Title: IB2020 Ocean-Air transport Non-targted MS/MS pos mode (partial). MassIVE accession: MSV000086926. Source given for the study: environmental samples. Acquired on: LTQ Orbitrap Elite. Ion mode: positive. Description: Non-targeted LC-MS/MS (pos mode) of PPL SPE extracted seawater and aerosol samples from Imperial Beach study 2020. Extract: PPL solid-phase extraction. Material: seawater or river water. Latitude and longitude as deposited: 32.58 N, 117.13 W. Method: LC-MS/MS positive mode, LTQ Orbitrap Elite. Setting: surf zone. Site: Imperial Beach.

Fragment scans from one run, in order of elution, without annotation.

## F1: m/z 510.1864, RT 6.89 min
510.1830 (100.0) 474.2078 (39.4) 492.3342 (9.0) 95.0850 (1.7) 315.0609 (1.5)
325.1235 (1.3) 62.8848 (1.2) 184.0730 (1.2) 361.3935 (1.1) 275.8042 (1.1)
129.0911 (1.0) 267.3363 (1.0) 135.0801 (1.0) 503.9866 (1.0) 264.0114 (1.0)
175.1122 (1.0) 84.0361 (0.9) 51.0354 (0.9) 85.9300 (0.9) 51.9839 (0.8)

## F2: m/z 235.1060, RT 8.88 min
235.1057 (100.0) 151.0387 (47.4) 111.0533 (17.7) 152.0420 (1.5)

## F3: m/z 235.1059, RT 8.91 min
235.1055 (100.0) 151.0385 (45.7) 111.0532 (17.0) 152.0418 (1.2)

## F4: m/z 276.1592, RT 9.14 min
276.1584 (100.0) 220.0978 (0.5)

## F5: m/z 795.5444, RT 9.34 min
795.5408 (100.0) 795.6699 (3.3) 795.7228 (3.3)

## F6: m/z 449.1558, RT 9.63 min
426.1377 (100.0) 444.1484 (73.1) 421.1325 (72.1) 403.1221 (18.8) 449.1556 (16.5)
408.1254 (13.5) 259.1688 (11.8) 383.0934 (7.5) 145.1001 (3.9) 385.1143 (3.7)
431.2560 (3.7) 109.1007 (3.7) 123.1160 (3.2) 163.1109 (3.0) 149.0950 (2.9)
95.0846 (2.9) 365.0839 (2.9) 133.1005 (2.8) 119.0849 (2.8) 159.1166 (2.7)
257.0631 (2.7) 177.0903 (2.6) 107.0848 (2.5) 173.0948 (2.5) 135.1158 (2.5)
233.1530 (2.3) 121.1004 (2.3) 213.1258 (2.3)

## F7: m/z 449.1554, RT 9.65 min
426.1381 (100.0) 444.1483 (90.0) 421.1327 (84.9) 449.1557 (22.7) 403.1213 (17.3)
217.1217 (14.1) 408.1268 (12.4) 403.2253 (10.3) 383.0970 (6.7) 173.1311 (6.6)
375.2318 (6.1) 209.1170 (5.0) 171.1171 (5.0) 237.1120 (4.9) 145.1012 (4.8)
159.1171 (4.6) 233.1168 (3.9) 431.2303 (3.9) 133.1009 (3.6) 121.1010 (3.6)
109.1013 (3.5) 131.0856 (3.3) 413.2307 (3.3) 175.1119 (3.1) 69.0701 (3.0)
243.0475 (3.0) 365.0879 (3.0) 95.0859 (3.0)

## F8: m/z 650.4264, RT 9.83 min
293.1738 (100.0) 237.1112 (93.8) 184.0728 (14.9) 265.1792 (7.1) 292.1624 (7.0)
209.1172 (6.4) 291.1601 (5.7) 267.1950 (5.5) 374.4055 (4.8) 191.1060 (4.6)
275.1635 (4.5) 71.0852 (3.6) 238.1154 (3.4) 619.4647 (3.2) 190.1338 (3.1)
219.0991 (3.0) 613.1792 (3.0) 110.9971 (2.9) 400.3456 (2.9) 103.0395 (2.9)
73.9603 (2.9) 261.8249 (2.9) 107.0852 (2.8) 91.9996 (2.7) 453.1520 (2.6)
68.0424 (2.3)

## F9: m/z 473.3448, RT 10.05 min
473.3424 (100.0) 473.2844 (17.8)

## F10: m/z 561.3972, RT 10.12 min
561.3947 (100.0) 525.3168 (0.6)

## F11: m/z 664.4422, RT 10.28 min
237.1113 (100.0) 293.1737 (34.9) 238.1145 (10.7) 209.1164 (9.6) 294.1769 (5.7)
265.1789 (4.6) 181.0490 (2.3)

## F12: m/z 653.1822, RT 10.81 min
520.1297 (100.0) 653.1797 (34.7) 156.1013 (10.0) 541.1525 (7.1) 597.2145 (6.7)
329.0948 (6.4) 621.1458 (5.2) 594.1608 (4.7) 302.1414 (4.6) 357.6627 (4.2)
578.1361 (3.6) 63.9100 (3.6) 140.8135 (3.4) 221.9385 (3.3) 345.8014 (3.2)
278.1262 (3.2) 151.1405 (3.1) 520.1961 (3.1) 151.1108 (3.0) 634.5396 (3.0)
84.8899 (2.6) 57.9578 (2.5) 60.8884 (2.4)

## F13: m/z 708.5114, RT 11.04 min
551.3263 (100.0) 495.2649 (88.4) 607.3865 (33.1) 227.2004 (14.3) 663.4353 (10.2)
439.2017 (8.1) 281.7841 (5.2) 51.0275 (4.2) 678.4037 (4.2) 323.3105 (4.0)
683.4126 (3.7) 204.2171 (3.7) 185.8508 (3.7) 443.1560 (3.6) 316.3469 (3.6)
185.0307 (3.5) 160.1777 (3.5) 307.9359 (3.4) 638.8965 (3.4) 356.4158 (3.3)
58.9983 (3.3) 185.9766 (3.3) 102.0266 (3.3) 102.0203 (3.2)

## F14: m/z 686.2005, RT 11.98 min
361.0249 (100.0) 359.0271 (84.4) 360.0280 (49.8) 239.0941 (48.3) 167.0547 (36.1)
91.0569 (34.8) 357.0663 (30.7) 225.0422 (24.7) 355.0682 (23.9) 299.0612 (18.6)
241.0911 (16.3) 356.0700 (16.1) 240.0938 (15.0) 301.0582 (13.9) 114.0728 (10.4)
285.0084 (10.2) 227.0206 (9.2) 431.0840 (9.0) 227.0404 (8.5) 300.0620 (8.1)
149.0446 (7.8) 420.9892 (7.8) 221.0840 (7.6) 343.0107 (7.0) 373.0797 (6.5)
429.0850 (6.5) 223.0633 (6.3) 226.0426 (5.5)

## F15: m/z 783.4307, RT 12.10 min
555.2183 (100.0) 783.4258 (46.6) 556.2211 (11.1) 270.9849 (10.8) 273.1792 (9.2)
329.0266 (4.8)

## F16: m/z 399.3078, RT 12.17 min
399.3073 (100.0) 381.3155 (1.0)

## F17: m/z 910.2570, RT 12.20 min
239.0942 (100.0) 361.0248 (99.4) 359.0266 (61.3) 167.0548 (58.8) 357.0661 (57.1)
301.0583 (56.2) 360.0270 (55.9) 299.0600 (47.6) 241.0909 (41.8) 240.0950 (38.6)
225.0423 (36.8) 91.0568 (35.6) 355.0684 (33.0) 300.0615 (32.8) 362.0243 (32.6)
356.0709 (27.5) 227.0407 (19.3) 149.0451 (18.2) 363.0250 (18.0) 358.0686 (17.0)
286.0100 (15.8) 221.0854 (15.6) 168.0562 (15.2) 373.0789 (14.9) 431.0825 (14.5)
169.0526 (14.0) 242.0940 (13.5) 226.0436 (12.3)

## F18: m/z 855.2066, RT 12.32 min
629.4138 (100.0) 855.1981 (58.1) 399.2491 (31.8) 345.2014 (18.9) 371.2167 (15.1)
327.1931 (15.1) 355.2219 (14.5) 325.2126 (10.1) 297.1830 (7.6) 333.2407 (7.5)
333.8486 (7.5) 73.9935 (7.1) 258.0881 (6.8) 614.1610 (6.5) 259.2097 (6.4)
622.8564 (6.3) 64.0699 (6.1) 99.0950 (6.1) 73.0399 (6.0) 76.9688 (5.8)
96.9037 (5.7)

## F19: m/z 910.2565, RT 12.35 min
361.0247 (100.0) 239.0939 (97.8) 167.0547 (71.1) 359.0271 (66.8) 357.0669 (63.4)
299.0602 (62.1) 301.0581 (57.8) 360.0276 (55.6) 241.0907 (51.5) 240.0948 (40.1)
225.0414 (39.6) 356.0692 (35.9) 300.0606 (35.5) 355.0683 (35.4) 91.0567 (33.3)
362.0236 (30.7) 358.0676 (27.7) 227.0392 (23.5) 226.0436 (22.7) 149.0448 (22.5)
169.0523 (17.2) 221.0839 (16.3) 168.0556 (16.0) 363.0237 (15.5) 285.0094 (13.2)
286.0110 (13.2) 302.0592 (12.3) 421.9944 (11.4)

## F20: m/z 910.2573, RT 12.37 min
361.0248 (100.0) 239.0940 (85.3) 167.0547 (73.8) 360.0274 (61.8) 359.0261 (60.7)
301.0577 (58.1) 299.0609 (56.7) 357.0655 (52.7) 241.0902 (45.6) 300.0620 (39.0)
225.0421 (38.6) 355.0669 (36.1) 356.0687 (34.2) 240.0948 (33.4) 91.0567 (30.9)
362.0249 (27.5) 226.0424 (23.0) 363.0245 (21.5) 149.0448 (19.8) 358.0682 (17.0)
285.0098 (16.2) 221.0847 (15.7) 169.0517 (13.9) 302.0598 (13.8) 242.0948 (11.7)
114.0733 (11.7) 359.0651 (11.5) 420.9902 (11.5)

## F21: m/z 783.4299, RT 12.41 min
555.2183 (100.0) 783.4255 (49.0) 270.9845 (11.6) 273.1784 (8.9) 329.0261 (3.9)
288.9952 (3.0) 527.3200 (2.4)

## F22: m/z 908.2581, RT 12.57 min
359.0275 (100.0) 299.0606 (83.4) 239.0938 (81.8) 361.0242 (61.3) 167.0550 (56.5)
355.0687 (55.7) 360.0272 (43.9) 225.0414 (38.7) 357.0680 (35.7) 240.0935 (28.3)
300.0584 (27.6) 91.0571 (25.3) 149.0452 (23.8) 301.0591 (22.7) 356.0696 (19.1)
285.0096 (18.8) 420.9926 (13.4) 221.0841 (13.3) 303.0198 (12.1) 227.0225 (12.0)
344.9795 (11.4) 375.0779 (11.2) 418.9944 (10.9) 281.0497 (10.6) 373.0825 (10.2)
227.0401 (9.6) 241.0926 (9.4) 497.0673 (7.8)

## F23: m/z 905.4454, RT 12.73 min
603.2185 (100.0) 629.2336 (47.9) 905.4408 (44.9) 270.9854 (24.2) 347.1950 (18.1)
329.0259 (15.8) 321.1788 (12.8) 604.2220 (8.0) 288.9954 (5.1) 630.2301 (4.9)
501.2779 (2.4) 355.2256 (2.2) 323.0393 (2.2)

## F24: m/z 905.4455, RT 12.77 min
603.2180 (100.0) 629.2338 (47.3) 905.4403 (43.4) 270.9847 (24.4) 347.1937 (17.7)
329.0273 (17.2) 321.1786 (12.1) 288.9956 (5.1) 527.2943 (3.4) 848.3151 (2.3)
813.1963 (2.2) 109.1097 (2.1) 638.9012 (2.1) 501.2798 (2.0)

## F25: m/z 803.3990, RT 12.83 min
555.2181 (100.0) 575.1870 (88.9) 803.3940 (71.1) 270.9848 (24.2) 329.0260 (12.7)
293.1477 (12.3) 556.2213 (9.7) 273.1793 (9.6) 576.1898 (8.6) 288.9966 (3.9)
453.2777 (2.8) 230.9932 (2.5)

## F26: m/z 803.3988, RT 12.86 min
555.2186 (100.0) 575.1874 (86.4) 803.3947 (75.5) 270.9849 (24.2) 576.1909 (17.4)
556.2225 (17.0) 293.1477 (13.3) 329.0272 (12.2) 273.1790 (10.6) 288.9945 (4.2)
230.9923 (3.0) 473.2471 (2.4) 527.1838 (2.0)

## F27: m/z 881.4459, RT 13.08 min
603.2177 (100.0) 605.2347 (94.0) 881.4393 (92.5) 579.2207 (46.4) 270.9847 (34.4)
329.0267 (29.8) 323.1933 (16.5) 629.2213 (15.4) 321.1761 (13.0) 166.0865 (7.6)
186.1411 (7.0) 506.4585 (6.9) 473.8747 (6.7) 61.0498 (6.6) 225.0436 (6.4)
682.2826 (6.4) 504.1133 (6.3) 230.9916 (6.3) 300.1902 (6.3) 383.6503 (6.1)
114.9001 (5.8) 501.8532 (5.8) 251.9977 (5.6) 102.9242 (5.4)

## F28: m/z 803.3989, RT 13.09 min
555.2179 (100.0) 575.1867 (86.4) 803.3959 (67.3) 270.9859 (16.1) 329.0244 (12.3)
293.1467 (8.0) 273.1768 (4.9) 386.7133 (4.8) 615.6555 (4.3) 404.4247 (4.2)
188.8826 (4.2) 188.9111 (4.2) 602.9814 (4.2) 58.9481 (4.1) 655.7790 (4.1)
209.9180 (4.0) 280.3343 (4.0) 399.0396 (4.0) 395.4462 (4.0) 73.0850 (4.0)
142.0048 (3.9) 373.4051 (3.8) 337.3990 (3.8)

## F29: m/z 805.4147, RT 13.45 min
805.4096 (100.0) 555.2184 (96.1) 577.2022 (91.4) 270.9846 (21.0) 329.0259 (14.1)
273.1793 (13.4) 295.1632 (12.8) 284.1216 (3.1) 245.2502 (3.1) 315.3878 (3.1)
456.7593 (3.0) 630.2998 (2.9) 565.4890 (2.7) 453.2773 (2.7) 407.7707 (2.7)
66.0799 (2.7) 122.9628 (2.7) 171.9819 (2.6) 218.9297 (2.5)

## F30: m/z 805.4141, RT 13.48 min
555.2180 (100.0) 577.2028 (95.6) 805.4100 (89.5) 270.9846 (25.0) 329.0264 (16.2)
295.1631 (12.5) 273.1797 (6.4) 410.3238 (3.6) 685.8540 (3.6) 201.2372 (3.5)
625.6110 (3.4) 500.9997 (3.4) 632.9723 (3.3) 204.9588 (3.1) 176.0192 (2.9)
60.9071 (2.8)

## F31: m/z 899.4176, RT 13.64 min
831.4248 (100.0) 555.2175 (64.3) 603.2183 (45.1) 270.9846 (11.5) 321.1800 (9.3)
345.0208 (9.2) 252.7796 (4.6) 290.3355 (3.7) 462.3147 (3.7) 329.0298 (3.6)
127.1260 (3.6) 805.0275 (3.5) 74.9617 (3.4) 265.1072 (3.4) 109.9128 (3.4)
95.8650 (3.4) 543.3889 (3.3) 211.1984 (3.3) 129.8288 (3.2) 206.0896 (3.2)
137.0374 (3.1) 348.8949 (3.1) 59.0832 (2.7)

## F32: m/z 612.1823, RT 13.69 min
357.0666 (100.0) 239.0942 (57.5) 355.0685 (57.4) 299.0606 (38.8) 91.0569 (38.3)
356.0690 (34.2) 301.0587 (30.6) 167.0549 (29.4) 241.0914 (24.7) 285.0086 (21.4)
375.0767 (20.8) 420.9904 (18.5) 300.0612 (17.4) 240.0945 (17.3) 287.0096 (13.7)
114.0728 (11.9) 305.0186 (11.9) 373.0784 (11.7) 303.0188 (11.7) 221.0830 (9.5)
417.0313 (9.2) 286.0077 (9.1) 374.0803 (8.5) 346.9737 (7.8) 268.9759 (7.7)
169.0516 (7.2) 270.9749 (6.3) 149.0441 (5.7)

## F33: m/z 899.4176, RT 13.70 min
831.4258 (100.0) 555.2183 (62.7) 603.2179 (40.0) 345.0214 (7.9) 270.9849 (6.5)
148.9247 (4.8) 321.1794 (4.3) 380.7001 (4.2) 288.9968 (3.3) 329.0244 (3.1)
738.8984 (3.1) 259.9788 (3.0) 413.6573 (3.0) 163.1223 (2.9) 81.0923 (2.8)
57.9561 (2.8) 882.1890 (2.8) 285.0905 (2.7) 290.0645 (2.7) 123.1010 (2.7)
127.1250 (2.6) 96.9179 (2.6) 376.2603 (2.6) 72.0992 (2.6) 235.8397 (2.6)
72.0913 (2.5) 149.9955 (2.5) 174.1545 (2.5)

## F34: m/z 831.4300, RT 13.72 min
555.2191 (100.0) 831.4268 (69.1) 603.2189 (64.5) 556.2222 (24.8) 270.9850 (24.4)
604.2216 (20.9) 321.1792 (14.5) 273.1790 (10.2) 329.0267 (10.1) 288.9955 (4.1)
605.2206 (3.0) 230.9935 (2.5) 322.1826 (2.5) 557.2184 (2.4)

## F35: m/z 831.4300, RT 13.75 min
555.2185 (100.0) 831.4260 (68.6) 603.2183 (65.1) 556.2219 (24.7) 270.9849 (23.4)
604.2209 (18.2) 329.0264 (12.2) 321.1786 (12.1) 273.1787 (9.1) 288.9959 (4.0)
322.1816 (2.2) 230.9916 (2.1)

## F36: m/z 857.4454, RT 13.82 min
555.2180 (100.0) 857.4412 (44.0) 629.2330 (23.2) 270.9847 (13.1) 347.1938 (9.7)
329.0262 (8.5) 273.1800 (4.4) 581.2296 (2.5) 603.2147 (2.1)

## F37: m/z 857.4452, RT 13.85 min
555.2186 (100.0) 857.4413 (36.4) 629.2340 (20.0) 270.9849 (13.2) 347.1944 (11.5)
556.2213 (8.3) 329.0265 (7.7) 273.1796 (3.7) 288.9953 (3.4) 630.2373 (2.6)

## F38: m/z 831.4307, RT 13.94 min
555.2183 (100.0) 831.4268 (70.5) 603.2188 (58.7) 270.9854 (24.7) 283.0177 (16.0)
321.1781 (11.2) 273.1792 (9.7) 329.0264 (9.5) 828.7410 (4.1) 580.1328 (2.6)
113.0821 (2.5) 198.9751 (2.5) 288.9929 (2.5) 307.2240 (2.4) 367.0981 (2.4)
148.9559 (2.2) 278.9544 (2.2) 193.0019 (2.1) 162.1640 (2.1) 54.0776 (2.1)
64.9504 (2.1) 94.8565 (2.1)

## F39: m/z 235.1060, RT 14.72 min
235.1068 (100.0) 151.0383 (47.3) 111.0530 (17.0) 179.1063 (8.8) 217.1209 (4.3)
189.0913 (3.7) 189.1278 (3.3) 175.0757 (3.1) 217.0868 (3.0) 175.1120 (3.0)
207.0545 (2.8) 147.0803 (2.4) 207.1021 (2.4) 217.1592 (2.2) 161.0961 (2.2)
222.9550 (2.1) 115.0367 (2.0) 188.9606 (2.0) 177.0897 (1.9) 147.1170 (1.9)
193.1222 (1.7) 193.0863 (1.7) 185.0258 (1.2) 179.0699 (1.2) 207.1893 (1.2)
199.1121 (1.2) 171.1169 (1.1) 149.0954 (1.1)

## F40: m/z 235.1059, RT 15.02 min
235.1064 (100.0) 151.0384 (47.5) 111.0530 (15.4) 179.1058 (6.6) 189.0908 (3.2)
217.1219 (3.2) 189.1266 (2.9) 175.1110 (2.9) 217.0837 (2.5) 175.0751 (2.3)
207.1016 (2.2) 161.0959 (2.2) 193.0857 (2.0) 217.1591 (1.9) 147.1163 (1.6)
151.0757 (1.5) 193.1228 (1.4) 207.1385 (1.2) 161.1327 (1.2) 175.1485 (1.1)
199.1122 (1.1) 161.0598 (1.1) 149.0960 (1.1) 145.1001 (1.1) 119.0848 (1.1)

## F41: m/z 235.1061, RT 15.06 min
235.1066 (100.0) 151.0383 (50.1) 111.0531 (17.4) 179.1057 (9.6) 175.0746 (4.7)
207.1006 (3.7) 217.1203 (3.6) 161.0950 (3.4) 189.0898 (3.4) 175.1118 (3.2)
189.1282 (3.0) 217.0865 (2.9) 151.0755 (2.2) 161.1324 (2.2) 193.1223 (2.1)
147.0805 (1.8) 193.0865 (1.7) 203.0695 (1.6) 165.0911 (1.6) 147.1172 (1.6)
217.1594 (1.6) 175.1477 (1.5) 207.1386 (1.4) 123.0442 (1.3) 133.1012 (1.3)
157.1021 (1.1) 137.0586 (1.0)
